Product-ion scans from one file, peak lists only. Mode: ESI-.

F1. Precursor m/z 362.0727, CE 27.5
59.0137[8]|61.9883[100]|71.0138[2]|
85.0295[1]|89.0241[1]|113.0249[1]|
123.0086[3]|124.0126[2]|138.0326[2]|
139.0362[2]|302.0968[2]

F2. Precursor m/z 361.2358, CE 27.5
59.0138[20]|61.9880[1]|279.2328[100]|
280.2363[10]|361.2363[22]

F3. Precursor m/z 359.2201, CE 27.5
59.0138[27]|277.2169[100]|278.2202[11]|
359.2198[24]

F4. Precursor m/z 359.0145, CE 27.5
59.0138[85]|61.9884[1]|90.9714[1]|
132.9822[1]|157.0356[3]|174.9924[23]|
201.0254[26]|202.0269[3]|217.0028[100]|
218.0058[3]|359.0154[7]

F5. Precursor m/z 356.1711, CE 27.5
61.9883[100]

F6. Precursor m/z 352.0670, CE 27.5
59.0137[2]|61.9883[100]

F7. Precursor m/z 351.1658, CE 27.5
59.0138[100]|60.0172[2]|61.9883[2]|
70.0145[2]|108.0456[2]|122.0613[1]|
136.0403[1]|138.0559[3]|166.0504[3]|
167.0591[3]|202.1224[1]|210.0414[1]|
235.0859[1]|249.1351[1]|251.0566[1]|
264.1251[1]|289.1194[2]|307.1297[8]

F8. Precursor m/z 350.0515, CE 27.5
61.9883[100]|135.0455[1]|151.0037[1]

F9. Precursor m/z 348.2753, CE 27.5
59.0138[100]|60.0170[1]|61.9883[2]|
285.0398[3]

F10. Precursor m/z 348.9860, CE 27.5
61.9883[100]|162.9847[2]|206.9743[82]|
207.9754[6]

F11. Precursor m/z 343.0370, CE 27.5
59.0138[80]|157.0355[7]|159.0153[1]|
201.0254[100]|202.0270[9]|343.0370[3]

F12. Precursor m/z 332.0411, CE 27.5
59.0137[7]|61.0285[1]|61.9883[100]|
78.8975[1]|98.8580[1]|113.0249[1]|
125.0247[2]|183.1381[3]|184.1424[5]|
195.1395[2]|196.1426[5]|213.1495[20]|
214.1530[32]|269.0443[6]|276.7778[1]|
322.8258[1]

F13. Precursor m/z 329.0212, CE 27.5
59.0138[45]|61.9882[2]|87.0088[1]|
115.0251[2]|117.0043[7]|125.0089[1]|
126.9887[1]|143.0201[3]|157.0352[1]|
159.0149[61]|160.0162[4]|168.9990[5]|
170.9785[14]|187.0097[100]|188.0047[13]|
201.0255[14]|202.0277[1]|232.9832[2]|
274.9935[7]|287.0114[1]|311.0100[1]|
314.0433[1]|329.0219[4]

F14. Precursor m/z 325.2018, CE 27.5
59.0137[100]|61.9882[14]|69.0344[19]|
71.0137[18]|71.0501[20]|81.0344[22]|
83.0138[29]|83.0503[24]|95.0503[17]|
97.0294[21]|97.0657[40]|101.0241[20]|
109.0656[18]|121.0655[12]|123.0450[33]|
123.0811[25]|125.0972[65]|135.0816[12]|
137.0970[23]|163.0242[12]|163.1126[38]|
165.1272[15]|167.1073[45]|171.1030[21]|
181.1230[20]|183.0115[26]|185.1180[41]|
197.1176[44]|207.1024[34]|209.1182[83]|
211.1332[28]|225.1132[21]|237.1492[30]|
245.1906[28]|289.1813[48]|325.2058[58]

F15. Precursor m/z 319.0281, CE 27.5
59.0137[3]|68.9957[75]|71.0137[1]|
92.9602[1]|112.9856[100]|258.9767[2]|
277.1037[1]|294.7047[1]

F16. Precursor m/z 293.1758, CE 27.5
71.0138[8]|177.0921[5]|192.1155[6]|
205.1233[7]|207.1387[1]|218.0939[2]|
220.1467[48]|221.1545[100]|222.1579[6]|
236.1052[72]|237.1091[4]|293.1761[12]

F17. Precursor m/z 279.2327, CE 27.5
98.2064[2]|165.8391[1]|180.1943[1]|
279.2328[100]

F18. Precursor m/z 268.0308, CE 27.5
59.0137[4]|60.0170[1]|61.9883[100]

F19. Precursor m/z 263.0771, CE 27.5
59.0138[100]|73.0296[1]

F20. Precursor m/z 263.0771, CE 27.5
59.0138[100]|73.0295[1]

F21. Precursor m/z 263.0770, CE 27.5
59.0138[100]

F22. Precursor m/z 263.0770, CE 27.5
59.0138[100]

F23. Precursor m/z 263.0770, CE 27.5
59.0138[100]

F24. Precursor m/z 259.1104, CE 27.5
59.0138[55]|61.9883[55]|74.0432[21]|
96.9076[22]|102.0787[24]|209.1182[100]|
209.7881[23]

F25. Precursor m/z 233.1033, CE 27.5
59.0138[5]|74.9907[7]|93.0012[2]|
118.9623[2]|134.9939[7]|136.9732[2]|
143.0533[1]|149.0095[66]|150.0094[2]|
159.0846[2]|161.0638[3]|215.0564[1]|
217.0719[92]|218.0737[4]|233.1032[100]

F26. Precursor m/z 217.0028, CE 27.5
59.0138[100]|90.9714[1]|132.9816[2]|
174.9923[28]|217.0028[33]

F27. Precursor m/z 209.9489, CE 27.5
59.0137[4]|61.9883[100]|70.0578[1]|
70.0617[1]|94.0297[2]|124.0405[8]|
166.9108[2]|209.9489[40]

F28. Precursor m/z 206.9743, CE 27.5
59.0138[1]|61.9883[100]|162.9848[2]|
206.9744[10]

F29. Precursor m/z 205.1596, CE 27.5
115.0037[1]|189.1282[2]|205.1596[100]

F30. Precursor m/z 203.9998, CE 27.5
59.0137[4]|60.0171[2]|61.9883[100]|
203.9996[1]

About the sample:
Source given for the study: Robinia pseudoacacia
Acquired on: Q Exactive
Study: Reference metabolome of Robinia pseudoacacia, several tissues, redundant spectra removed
